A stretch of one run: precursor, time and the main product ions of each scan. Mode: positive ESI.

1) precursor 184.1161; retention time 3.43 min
123.088 <13>; 125.959 <13>; 141.956 <10>; 143.965 <13>; 145.106 <9>; 161.099 <45>; 163.120 <11>; 179.096 <12>; 184.115 <100>

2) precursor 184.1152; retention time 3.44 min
77.004 <13>; 97.971 <17>; 115.976 <13>; 143.087 <30>; 145.106 <12>; 157.142 <19>; 161.101 <68>; 162.098 <21>; 179.108 <22>; 184.114 <100>

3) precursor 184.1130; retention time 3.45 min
93.067 <13>; 95.016 <9>; 139.109 <9>; 143.088 <35>; 147.078 <9>; 156.136 <29>; 161.097 <58>; 179.113 <16>; 181.129 <13>; 184.115 <100>

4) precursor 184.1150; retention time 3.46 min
97.969 <17>; 148.056 <17>; 157.143 <13>; 159.976 <13>; 161.098 <100>; 163.115 <12>; 167.103 <11>; 178.983 <13>; 179.112 <19>; 184.117 <89>

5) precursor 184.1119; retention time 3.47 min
79.020 <8>; 81.075 <11>; 114.974 <8>; 125.081 <11>; 143.086 <9>; 144.003 <9>; 156.134 <27>; 161.097 <43>; 179.114 <9>; 184.116 <100>

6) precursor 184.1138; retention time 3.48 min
147.113 <21>; 156.145 <23>; 161.095 <42>; 162.006 <10>; 177.988 <16>; 179.110 <27>; 184.113 <100>

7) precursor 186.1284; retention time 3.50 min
77.004 <22>; 127.090 <16>; 143.088 <20>; 145.100 <24>; 163.090 <15>; 163.113 <43>; 169.103 <15>; 176.057 <16>; 181.122 <24>; 186.131 <100>

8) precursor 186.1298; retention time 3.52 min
99.012 <16>; 145.106 <16>; 162.096 <23>; 163.115 <100>; 164.111 <21>; 170.966 <15>; 180.121 <23>; 181.125 <80>; 182.127 <22>; 186.132 <90>

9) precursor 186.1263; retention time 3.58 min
79.023 <9>; 115.059 <8>; 127.089 <9>; 128.109 <9>; 145.105 <13>; 152.978 <9>; 163.115 <100>; 164.117 <12>; 181.127 <44>; 186.130 <70>

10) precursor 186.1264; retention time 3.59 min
127.092 <11>; 135.084 <10>; 145.102 <10>; 163.114 <100>; 164.120 <17>; 181.125 <9>; 186.129 <63>

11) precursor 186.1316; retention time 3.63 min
101.964 <13>; 103.039 <12>; 127.072 <17>; 145.098 <12>; 153.057 <19>; 163.114 <80>; 164.123 <16>; 181.124 <43>; 182.137 <13>; 186.131 <100>

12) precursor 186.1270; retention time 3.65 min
99.079 <10>; 113.027 <7>; 127.095 <6>; 163.116 <90>; 164.118 <7>; 180.012 <7>; 180.030 <8>; 181.125 <41>; 182.129 <10>; 186.130 <100>

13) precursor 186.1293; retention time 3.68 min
75.026 <7>; 101.060 <12>; 125.034 <10>; 127.095 <11>; 145.104 <35>; 163.113 <100>; 164.118 <6>; 169.120 <18>; 181.124 <46>; 186.130 <67>

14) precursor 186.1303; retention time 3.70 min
95.017 <21>; 127.091 <28>; 145.103 <37>; 146.104 <10>; 163.115 <100>; 169.085 <12>; 180.017 <10>; 181.127 <30>; 182.135 <10>; 186.129 <88>

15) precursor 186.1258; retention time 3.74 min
111.118 <8>; 121.066 <8>; 127.088 <11>; 139.075 <2>; 145.101 <4>; 163.114 <100>; 164.047 <5>; 164.119 <8>; 181.121 <35>; 182.131 <5>

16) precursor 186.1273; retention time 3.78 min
93.039 <7>; 116.051 <5>; 127.092 <11>; 145.104 <17>; 146.104 <8>; 163.114 <100>; 164.120 <8>; 180.827 <8>; 181.124 <31>; 186.131 <74>

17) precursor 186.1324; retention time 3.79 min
127.117 <24>; 135.082 <15>; 140.000 <13>; 145.110 <27>; 163.113 <100>; 164.111 <13>; 165.114 <13>; 181.126 <51>; 182.130 <13>; 186.135 <87>

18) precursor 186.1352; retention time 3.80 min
93.036 <12>; 99.057 <10>; 117.067 <10>; 121.103 <8>; 127.095 <15>; 130.061 <5>; 163.113 <100>; 164.118 <5>; 164.905 <9>; 181.128 <31>

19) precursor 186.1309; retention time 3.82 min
93.039 <4>; 121.065 <7>; 127.093 <17>; 145.106 <18>; 163.004 <4>; 163.113 <100>; 164.117 <14>; 181.015 <4>; 181.126 <20>; 186.130 <62>

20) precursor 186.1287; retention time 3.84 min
78.986 <5>; 117.070 <5>; 145.104 <12>; 146.108 <6>; 163.000 <6>; 163.114 <100>; 181.125 <20>; 182.123 <6>; 186.131 <82>

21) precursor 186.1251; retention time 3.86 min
127.093 <7>; 145.106 <9>; 163.115 <100>; 164.119 <13>; 181.123 <39>; 182.122 <7>

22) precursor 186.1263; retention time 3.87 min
111.051 <10>; 121.071 <7>; 127.092 <5>; 145.102 <13>; 163.114 <100>; 163.812 <6>; 181.013 <5>; 181.124 <40>; 182.130 <6>; 186.130 <66>

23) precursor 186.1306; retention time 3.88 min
101.041 <7>; 117.977 <5>; 127.091 <6>; 145.099 <11>; 146.104 <8>; 163.113 <83>; 164.126 <9>; 181.125 <45>; 182.115 <5>; 186.131 <100>

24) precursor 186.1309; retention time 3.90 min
109.068 <6>; 122.070 <9>; 127.093 <19>; 145.105 <11>; 163.116 <100>; 164.114 <5>; 169.121 <7>; 181.123 <34>; 182.131 <16>; 186.130 <78>

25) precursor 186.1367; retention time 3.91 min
95.017 <5>; 107.055 <3>; 127.097 <5>; 139.000 <2>; 145.100 <6>; 163.114 <100>; 164.121 <10>; 179.975 <3>; 180.010 <3>; 181.127 <9>

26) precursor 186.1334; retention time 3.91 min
127.094 <28>; 141.958 <6>; 145.103 <10>; 146.960 <9>; 162.006 <9>; 163.114 <100>; 181.012 <5>; 181.124 <14>; 182.123 <10>; 186.130 <64>

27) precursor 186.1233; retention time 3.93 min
99.064 <4>; 105.935 <4>; 114.969 <6>; 127.096 <10>; 145.106 <10>; 163.114 <100>; 163.961 <5>; 164.111 <5>; 169.082 <4>; 181.124 <51>

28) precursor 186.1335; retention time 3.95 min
121.071 <5>; 125.027 <5>; 145.106 <21>; 151.101 <5>; 157.019 <7>; 163.114 <100>; 164.116 <11>; 181.122 <21>; 182.121 <5>; 186.132 <75>

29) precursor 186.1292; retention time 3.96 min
89.042 <4>; 127.093 <17>; 145.105 <5>; 146.099 <3>; 163.114 <100>; 164.115 <3>; 181.128 <8>; 182.133 <7>; 186.130 <54>

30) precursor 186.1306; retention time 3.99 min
107.053 <6>; 127.081 <4>; 145.101 <26>; 146.110 <4>; 163.114 <100>; 180.111 <3>; 181.123 <34>; 181.953 <6>; 182.129 <9>; 186.130 <83>

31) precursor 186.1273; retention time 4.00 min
83.085 <4>; 121.072 <4>; 127.045 <5>; 141.997 <3>; 145.102 <17>; 163.114 <100>; 164.116 <9>; 181.126 <24>; 182.115 <4>; 186.130 <60>

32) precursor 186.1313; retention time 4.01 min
111.046 <2>; 117.084 <2>; 145.106 <3>; 153.088 <4>; 162.911 <4>; 163.113 <100>; 164.116 <7>; 177.023 <3>; 181.126 <30>; 186.130 <62>

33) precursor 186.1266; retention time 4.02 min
89.042 <6>; 127.090 <11>; 135.086 <5>; 143.090 <5>; 145.105 <5>; 163.113 <100>; 164.114 <14>; 181.125 <47>; 182.135 <6>; 186.130 <61>

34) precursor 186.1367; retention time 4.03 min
85.098 <5>; 86.118 <5>; 127.090 <8>; 143.992 <6>; 145.104 <16>; 161.104 <6>; 163.114 <100>; 164.117 <14>; 179.950 <7>; 181.126 <23>

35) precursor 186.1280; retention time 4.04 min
75.023 <5>; 127.100 <6>; 145.101 <5>; 163.115 <100>; 164.117 <6>; 165.113 <4>; 169.092 <4>; 181.124 <35>; 182.128 <9>; 186.131 <98>

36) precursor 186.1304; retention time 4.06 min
99.061 <17>; 122.078 <6>; 127.095 <14>; 145.105 <23>; 146.097 <11>; 154.097 <6>; 163.114 <81>; 164.117 <16>; 181.128 <8>; 186.129 <100>

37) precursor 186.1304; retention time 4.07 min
93.039 <6>; 117.070 <4>; 121.067 <5>; 125.058 <5>; 145.103 <12>; 163.114 <100>; 164.115 <16>; 177.020 <4>; 181.125 <31>; 186.129 <92>

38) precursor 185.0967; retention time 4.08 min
79.022 <7>; 107.048 <5>; 127.094 <21>; 145.105 <35>; 162.006 <4>; 163.113 <100>; 164.117 <7>; 167.139 <6>; 181.126 <61>

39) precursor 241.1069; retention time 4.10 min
84.041 <11>; 178.951 <19>; 195.101 <18>; 205.196 <8>; 230.065 <14>; 230.122 <7>; 241.104 <100>

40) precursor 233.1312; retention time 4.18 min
105.065 <13>; 191.081 <12>; 192.113 <7>; 201.070 <9>; 205.099 <22>; 218.103 <15>; 233.129 <100>

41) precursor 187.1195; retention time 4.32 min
98.973 <20>; 107.052 <19>; 152.990 <12>; 163.113 <37>; 181.090 <18>; 181.123 <18>; 187.118 <100>

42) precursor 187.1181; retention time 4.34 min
75.028 <16>; 112.081 <11>; 123.119 <15>; 127.114 <19>; 140.141 <5>; 145.108 <22>; 163.114 <32>; 181.126 <9>; 184.866 <6>; 187.120 <100>

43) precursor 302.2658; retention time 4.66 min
97.064 <8>; 234.218 <11>; 236.235 <23>; 237.246 <8>; 249.219 <8>; 266.249 <100>; 267.247 <44>; 284.258 <43>; 285.264 <8>; 302.269 <22>

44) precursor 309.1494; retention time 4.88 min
107.045 <11>; 123.114 <18>; 137.060 <16>; 161.059 <14>; 201.088 <14>; 201.117 <19>; 213.007 <14>; 235.074 <19>; 277.120 <12>; 309.152 <100>

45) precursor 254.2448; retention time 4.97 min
126.089 <55>; 161.046 <42>; 196.141 <17>; 197.029 <100>; 209.020 <89>; 222.940 <63>; 236.244 <60>; 237.193 <49>

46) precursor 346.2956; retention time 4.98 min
98.104 <8>; 119.092 <14>; 183.168 <7>; 203.996 <7>; 209.125 <9>; 225.051 <7>; 227.200 <80>; 247.030 <9>; 303.073 <7>; 346.291 <100>

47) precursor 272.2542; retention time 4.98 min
107.089 <17>; 127.071 <8>; 211.085 <4>; 227.121 <12>; 237.231 <6>; 254.249 <100>; 255.250 <42>; 256.267 <9>; 272.258 <23>

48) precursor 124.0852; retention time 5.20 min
97.062 <9>; 115.964 <11>; 124.088 <100>

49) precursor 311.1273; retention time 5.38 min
129.058 <13>; 143.058 <3>; 173.089 <10>; 276.269 <9>; 286.122 <10>; 294.283 <23>; 309.199 <14>; 311.131 <100>

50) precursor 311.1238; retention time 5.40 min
142.940 <28>; 151.077 <14>; 264.235 <12>; 292.260 <16>; 311.122 <100>

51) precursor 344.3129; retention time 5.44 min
95.089 <21>; 107.084 <30>; 169.080 <24>; 278.285 <33>; 308.295 <90>; 309.301 <34>; 326.306 <100>; 327.313 <22>; 341.134 <45>; 344.308 <73>

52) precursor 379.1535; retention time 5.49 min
158.019 <90>; 179.109 <89>; 213.035 <100>; 264.255 <79>; 276.076 <61>; 311.127 <66>; 319.239 <81>; 338.111 <82>; 342.990 <66>; 343.263 <89>

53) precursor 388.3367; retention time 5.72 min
105.068 <3>; 115.072 <4>; 119.050 <4>; 132.103 <7>; 269.246 <100>; 270.248 <16>; 287.187 <4>; 367.146 <4>; 386.338 <9>; 388.341 <92>

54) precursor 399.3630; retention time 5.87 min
296.294 <100>; 297.297 <27>; 298.303 <4>; 399.358 <23>

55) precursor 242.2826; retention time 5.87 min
181.091 <16>; 242.285 <100>

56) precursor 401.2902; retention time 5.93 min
232.922 <8>; 275.191 <4>; 281.239 <17>; 282.263 <5>; 291.064 <5>; 296.295 <14>; 297.300 <8>; 399.173 <11>; 399.349 <14>; 401.286 <100>

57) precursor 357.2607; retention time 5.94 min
107.071 <26>; 119.048 <9>; 173.102 <9>; 209.102 <8>; 275.253 <8>; 332.317 <9>; 337.290 <9>; 341.078 <9>; 355.316 <14>; 357.257 <100>

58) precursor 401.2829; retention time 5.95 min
133.963 <25>; 219.135 <25>; 271.125 <36>; 284.183 <24>; 296.297 <100>; 297.295 <94>; 298.299 <27>; 317.982 <27>; 399.177 <83>; 399.226 <38>

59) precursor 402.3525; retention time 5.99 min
247.238 <6>; 269.248 <19>; 281.190 <8>; 283.266 <92>; 284.267 <22>; 297.312 <7>; 309.331 <6>; 319.225 <5>; 319.285 <6>; 402.355 <100>

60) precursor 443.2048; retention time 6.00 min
201.153 <5>; 265.249 <6>; 283.151 <5>; 283.262 <16>; 309.264 <6>; 323.220 <5>; 363.252 <7>; 374.231 <6>; 441.356 <7>; 443.203 <100>

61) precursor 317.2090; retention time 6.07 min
109.068 <9>; 181.160 <3>; 213.038 <6>; 256.111 <9>; 317.205 <100>

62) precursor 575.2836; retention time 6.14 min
133.088 <6>; 150.027 <4>; 239.093 <7>; 283.090 <4>; 298.164 <4>; 385.088 <10>; 455.343 <5>; 471.332 <4>; 533.121 <7>; 575.284 <100>

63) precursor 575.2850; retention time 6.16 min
117.096 <6>; 171.109 <8>; 309.127 <6>; 319.009 <6>; 380.207 <9>; 385.106 <8>; 405.141 <8>; 455.339 <13>; 495.325 <6>; 575.283 <100>

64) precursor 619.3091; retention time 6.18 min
227.924 <6>; 229.920 <5>; 267.940 <4>; 269.937 <5>; 393.956 <4>; 477.990 <4>; 499.362 <10>; 540.007 <16>; 558.025 <4>; 619.308 <100>

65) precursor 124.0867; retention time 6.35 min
123.091 <11>; 124.039 <26>; 124.086 <100>; 124.108 <19>

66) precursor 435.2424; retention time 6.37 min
175.110 <20>; 184.167 <9>; 187.112 <13>; 257.242 <11>; 320.211 <8>; 331.346 <10>; 355.275 <100>; 356.283 <23>; 396.221 <8>; 419.319 <13>

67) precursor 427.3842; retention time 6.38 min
109.100 <9>; 169.091 <7>; 309.282 <74>; 310.275 <12>; 324.326 <100>; 325.328 <35>; 370.363 <7>; 385.176 <11>; 386.178 <10>; 427.388 <39>

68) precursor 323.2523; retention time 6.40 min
115.078 <12>; 223.199 <9>; 247.251 <7>; 265.258 <10>; 283.265 <11>; 287.273 <7>; 321.132 <7>; 323.254 <100>

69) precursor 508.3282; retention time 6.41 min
153.120 <12>; 165.088 <9>; 173.132 <12>; 227.198 <8>; 244.080 <9>; 309.278 <100>; 310.279 <34>; 311.276 <14>; 470.191 <9>; 508.333 <74>

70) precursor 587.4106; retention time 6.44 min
83.047 <9>; 117.088 <6>; 177.114 <6>; 247.204 <6>; 281.244 <6>; 283.175 <5>; 312.930 <6>; 399.235 <7>; 413.985 <5>; 587.411 <100>

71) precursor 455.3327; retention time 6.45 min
183.207 <3>; 195.118 <5>; 231.065 <4>; 315.188 <3>; 322.311 <3>; 343.176 <5>; 377.325 <11>; 395.224 <3>; 441.319 <7>; 455.333 <100>

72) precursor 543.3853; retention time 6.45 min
89.054 <6>; 131.068 <5>; 177.113 <5>; 242.161 <6>; 297.240 <7>; 316.226 <7>; 376.245 <6>; 385.227 <5>; 529.371 <5>; 543.383 <100>

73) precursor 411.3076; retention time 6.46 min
99.079 <10>; 148.090 <9>; 309.279 <21>; 309.782 <2>; 310.281 <9>; 353.177 <8>; 409.300 <7>; 411.310 <100>

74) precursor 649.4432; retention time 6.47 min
89.061 <14>; 109.098 <14>; 171.105 <15>; 279.147 <15>; 279.191 <12>; 292.832 <15>; 323.146 <16>; 355.217 <18>; 380.141 <16>; 649.438 <100>

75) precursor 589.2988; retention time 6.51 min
101.075 <10>; 183.210 <8>; 225.210 <8>; 239.082 <6>; 261.146 <7>; 456.196 <6>; 469.346 <12>; 547.352 <6>; 587.418 <10>; 589.296 <100>

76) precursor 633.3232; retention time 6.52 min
183.100 <3>; 237.160 <3>; 283.099 <3>; 309.123 <4>; 345.210 <6>; 346.970 <3>; 351.245 <3>; 513.373 <10>; 514.392 <3>; 633.325 <100>

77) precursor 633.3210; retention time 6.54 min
134.088 <3>; 183.073 <3>; 283.104 <3>; 289.211 <3>; 443.326 <3>; 513.388 <8>; 514.367 <4>; 553.407 <4>; 631.416 <3>; 633.323 <100>

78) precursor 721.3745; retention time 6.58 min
157.129 <4>; 221.027 <4>; 506.390 <4>; 577.280 <4>; 601.427 <10>; 603.424 <4>; 619.435 <5>; 642.484 <4>; 719.438 <4>; 721.381 <100>

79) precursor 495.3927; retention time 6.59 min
112.115 <27>; 139.070 <37>; 213.224 <33>; 221.141 <37>; 257.249 <34>; 301.276 <28>; 327.207 <26>; 367.269 <30>; 429.220 <28>; 495.394 <100>

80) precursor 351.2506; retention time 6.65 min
110.070 <5>; 117.074 <14>; 121.026 <8>; 149.054 <3>; 151.097 <10>; 315.220 <7>; 324.194 <7>; 331.298 <6>; 351.246 <100>

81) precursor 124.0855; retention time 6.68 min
123.206 <2>; 124.039 <10>; 124.087 <100>

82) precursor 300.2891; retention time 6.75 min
95.084 <8>; 207.179 <5>; 234.019 <4>; 235.248 <6>; 246.110 <3>; 258.246 <6>; 263.110 <4>; 300.286 <100>

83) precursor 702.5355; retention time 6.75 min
131.106 <13>; 177.111 <67>; 211.127 <17>; 221.141 <32>; 254.168 <15>; 265.162 <14>; 297.183 <17>; 503.312 <28>; 700.478 <14>; 702.544 <100>

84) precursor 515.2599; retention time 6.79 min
117.094 <5>; 133.085 <9>; 351.243 <5>; 368.353 <7>; 395.328 <4>; 435.293 <5>; 435.359 <5>; 441.295 <4>; 513.364 <16>; 515.260 <100>

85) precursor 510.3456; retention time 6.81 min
117.071 <7>; 233.230 <9>; 244.083 <15>; 265.219 <7>; 289.210 <6>; 311.292 <100>; 311.355 <6>; 312.299 <7>; 327.207 <47>; 510.345 <43>

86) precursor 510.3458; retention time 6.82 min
89.057 <12>; 133.089 <12>; 177.085 <12>; 200.063 <10>; 244.083 <12>; 311.295 <100>; 312.299 <36>; 327.208 <69>; 329.208 <11>; 510.343 <96>

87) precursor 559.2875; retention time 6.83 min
112.116 <4>; 122.032 <4>; 177.116 <4>; 191.097 <4>; 283.176 <4>; 405.280 <4>; 439.339 <7>; 479.328 <6>; 555.953 <3>; 559.286 <100>

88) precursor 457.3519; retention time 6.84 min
104.068 <12>; 109.097 <10>; 177.124 <12>; 228.140 <18>; 250.097 <13>; 361.337 <15>; 379.414 <10>; 397.187 <10>; 441.329 <19>; 457.349 <100>

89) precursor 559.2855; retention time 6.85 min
85.100 <11>; 133.087 <6>; 197.225 <7>; 279.181 <8>; 439.331 <9>; 440.342 <14>; 455.317 <7>; 479.388 <23>; 489.225 <8>; 559.290 <100>

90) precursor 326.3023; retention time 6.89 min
85.102 <88>; 109.100 <77>; 121.100 <84>; 133.099 <91>; 183.136 <86>; 247.247 <100>; 248.261 <35>; 258.234 <70>; 307.261 <48>; 309.279 <75>

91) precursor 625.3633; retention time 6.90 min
269.938 <3>; 351.953 <3>; 393.977 <6>; 411.982 <3>; 540.002 <7>; 545.403 <100>; 546.404 <20>; 547.402 <6>; 622.030 <27>; 623.031 <17>

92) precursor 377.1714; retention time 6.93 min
111.114 <5>; 145.024 <8>; 167.088 <6>; 169.197 <6>; 173.037 <5>; 187.149 <7>; 233.161 <4>; 273.178 <4>; 375.259 <5>; 377.174 <100>

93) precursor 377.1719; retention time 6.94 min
89.058 <8>; 162.102 <6>; 195.125 <20>; 253.182 <7>; 255.136 <6>; 273.139 <6>; 277.025 <7>; 357.276 <9>; 375.287 <8>; 377.171 <100>

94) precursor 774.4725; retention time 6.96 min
111.041 <3>; 178.055 <2>; 212.994 <3>; 348.289 <3>; 527.405 <2>; 609.329 <2>; 677.484 <100>; 678.477 <26>; 679.486 <4>; 757.497 <4>

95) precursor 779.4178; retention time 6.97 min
341.042 <5>; 659.468 <19>; 660.465 <13>; 678.473 <13>; 679.492 <7>; 693.981 <7>; 699.496 <5>; 699.535 <7>; 777.530 <5>; 779.416 <100>

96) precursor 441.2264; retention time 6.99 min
125.039 <12>; 142.933 <10>; 168.034 <10>; 226.124 <17>; 239.091 <10>; 290.173 <10>; 354.187 <12>; 421.243 <10>; 439.184 <19>; 441.223 <100>

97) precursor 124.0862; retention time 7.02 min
123.093 <7>; 123.121 <2>; 124.037 <18>; 124.087 <100>

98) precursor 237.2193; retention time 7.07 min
86.096 <24>; 95.091 <22>; 135.111 <16>; 149.129 <24>; 163.155 <10>; 179.072 <8>; 196.937 <17>; 219.082 <12>; 219.213 <21>; 237.222 <100>

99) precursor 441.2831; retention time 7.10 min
97.106 <7>; 109.092 <6>; 133.082 <6>; 151.097 <32>; 236.205 <6>; 285.130 <6>; 295.062 <8>; 361.335 <100>; 361.831 <8>; 362.338 <25>

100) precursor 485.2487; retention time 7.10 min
133.100 <5>; 171.100 <4>; 195.131 <3>; 197.135 <4>; 229.119 <5>; 347.175 <3>; 465.355 <3>; 468.345 <4>; 469.343 <3>; 485.253 <100>

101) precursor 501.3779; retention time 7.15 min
107.069 <6>; 133.085 <5>; 168.037 <8>; 237.226 <5>; 255.276 <6>; 268.063 <6>; 309.175 <5>; 405.363 <19>; 406.350 <8>; 501.376 <100>

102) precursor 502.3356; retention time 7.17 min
116.074 <10>; 169.035 <15>; 177.119 <11>; 184.068 <10>; 195.123 <46>; 361.338 <12>; 405.358 <100>; 406.357 <18>; 422.380 <28>; 423.404 <10>

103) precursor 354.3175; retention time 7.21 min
95.017 <13>; 99.060 <12>; 111.113 <8>; 147.085 <14>; 161.100 <9>; 313.291 <14>; 331.300 <100>; 332.308 <15>; 334.277 <7>; 354.320 <93>

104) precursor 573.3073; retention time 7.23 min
245.143 <3>; 265.100 <2>; 269.148 <2>; 285.182 <2>; 361.270 <2>; 383.287 <2>; 453.350 <4>; 485.250 <3>; 493.337 <2>; 573.304 <100>

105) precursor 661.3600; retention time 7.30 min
283.112 <1>; 309.127 <1>; 361.266 <1>; 541.407 <8>; 542.416 <2>; 543.415 <1>; 581.390 <1>; 581.462 <2>; 582.467 <1>; 661.357 <100>

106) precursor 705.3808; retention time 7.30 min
283.110 <2>; 309.133 <1>; 311.292 <1>; 405.301 <1>; 585.436 <12>; 586.432 <5>; 604.454 <2>; 625.418 <2>; 625.482 <2>; 705.383 <100>

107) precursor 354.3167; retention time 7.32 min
89.038 <9>; 99.064 <12>; 117.068 <8>; 127.154 <8>; 163.117 <11>; 313.285 <16>; 331.300 <89>; 332.309 <22>; 333.307 <11>; 354.317 <100>

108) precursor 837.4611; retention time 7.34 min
111.112 <3>; 309.275 <3>; 345.068 <3>; 353.266 <3>; 717.532 <5>; 718.522 <3>; 736.528 <4>; 737.521 <12>; 757.558 <3>; 837.464 <100>

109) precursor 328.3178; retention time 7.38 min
109.106 <2>; 135.115 <7>; 266.255 <10>; 269.100 <8>; 311.301 <5>; 312.294 <7>; 328.320 <100>

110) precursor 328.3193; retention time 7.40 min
176.114 <8>; 249.185 <13>; 288.206 <8>; 312.303 <11>; 328.324 <100>

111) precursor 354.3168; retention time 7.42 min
95.016 <16>; 113.081 <9>; 147.083 <9>; 313.290 <33>; 314.290 <12>; 331.300 <87>; 332.305 <23>; 333.289 <6>; 349.326 <9>; 354.317 <100>

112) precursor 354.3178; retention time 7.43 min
99.060 <9>; 100.021 <6>; 101.035 <5>; 147.085 <6>; 313.286 <22>; 314.297 <8>; 331.300 <100>; 332.307 <23>; 349.315 <6>; 354.320 <50>

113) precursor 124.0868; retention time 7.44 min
83.064 <3>; 124.086 <100>

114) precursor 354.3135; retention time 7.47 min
113.082 <10>; 118.032 <10>; 141.083 <10>; 152.014 <12>; 243.183 <10>; 313.293 <20>; 314.292 <18>; 331.302 <87>; 332.307 <12>; 354.317 <100>

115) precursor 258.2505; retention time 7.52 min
85.101 <21>; 89.058 <20>; 97.060 <10>; 101.062 <11>; 109.111 <12>; 111.079 <15>; 117.095 <10>; 125.090 <13>; 187.166 <11>; 258.251 <100>

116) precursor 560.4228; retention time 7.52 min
89.060 <7>; 133.085 <10>; 137.125 <6>; 175.148 <5>; 177.117 <10>; 221.134 <11>; 301.212 <5>; 398.328 <5>; 483.353 <7>; 560.421 <100>

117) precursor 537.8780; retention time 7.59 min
89.058 <24>; 133.085 <100>; 175.096 <34>; 177.111 <66>; 333.185 <29>; 357.335 <22>; 525.291 <23>; 529.363 <34>; 535.363 <29>; 537.881 <29>

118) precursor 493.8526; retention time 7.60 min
133.083 <100>; 177.113 <68>; 178.114 <38>; 221.135 <60>; 232.127 <38>; 300.225 <40>; 364.711 <37>; 373.218 <42>; 485.333 <47>; 491.865 <34>

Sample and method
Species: Homo sapiens
Mass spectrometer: maXis
Preparation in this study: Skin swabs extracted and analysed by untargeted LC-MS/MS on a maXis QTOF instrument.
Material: skin swab
Clinical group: psoriasis
Study: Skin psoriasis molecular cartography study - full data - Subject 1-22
